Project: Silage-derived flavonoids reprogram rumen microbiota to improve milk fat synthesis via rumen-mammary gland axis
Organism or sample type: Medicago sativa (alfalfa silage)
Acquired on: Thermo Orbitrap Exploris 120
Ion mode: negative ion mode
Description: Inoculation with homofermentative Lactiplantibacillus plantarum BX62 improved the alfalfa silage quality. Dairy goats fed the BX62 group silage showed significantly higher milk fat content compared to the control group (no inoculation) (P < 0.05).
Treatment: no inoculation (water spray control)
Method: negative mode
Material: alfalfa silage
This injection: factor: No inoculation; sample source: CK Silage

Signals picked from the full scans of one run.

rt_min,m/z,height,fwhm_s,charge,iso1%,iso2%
2.89,183.065,1.1e6,3,-,-,-
2.89,542.211,1.1e6,3,-,-,-
2.89,517.228,9.5e5,3,-,-,-
2.89,314.113,7.4e6,4,1,18,-
2.89,479.081,5.5e6,4,2,46,-
2.89,445.112,5.1e6,3,1,29,-
2.89,421.148,3.4e6,2,1,31,-
2.89,355.101,3.1e6,4,-,-,-
2.89,799.379,2.2e6,3,1,46,-
2.89,137.011,1.9e6,1,-,-,-
2.89,327.122,1.7e6,3,-,-,-
2.89,639.153,1.7e6,4,-,-,-
2.89,274.128,1.4e6,9,-,-,-
2.89,362.120,1.2e6,3,-,-,-
2.89,552.128,1.0e6,3,-,-,-
2.89,578.259,9.7e5,2,-,-,-
2.89,277.068,9.1e5,12,-,-,-
2.89,421.043,9.1e5,6,-,-,-
2.90,247.154,4.2e6,4,1,17,-
2.90,340.138,2.8e6,3,1,22,-
2.90,215.128,2.1e6,6,-,-,-
2.90,238.084,1.7e6,5,-,-,-
2.90,327.155,1.6e6,3,-,-,-
2.90,627.227,1.5e6,6,-,-,-
2.90,231.042,1.2e6,3,-,-,-
2.90,350.162,6.9e6,7,1,19,-
2.90,325.091,4.9e6,6,1,25,-
2.90,317.102,3.7e6,3,1,18,-
2.90,419.205,3.3e6,3,1,25,-
2.90,136.052,3.3e6,3,-,-,-
2.90,389.143,2.5e6,7,-,-,-
2.90,137.013,2.1e6,5,-,-,-
2.90,521.164,1.9e6,6,-,-,-
2.90,411.119,1.9e6,3,-,-,-
2.90,413.119,1.8e6,2,-,-,-
2.90,763.279,1.4e6,2,-,-,-
2.90,355.078,1.2e6,3,-,-,-
2.90,277.164,1.1e6,6,-,-,-
2.90,663.284,1.0e6,4,-,-,-
2.91,592.238,1.4e6,2,-,-,-
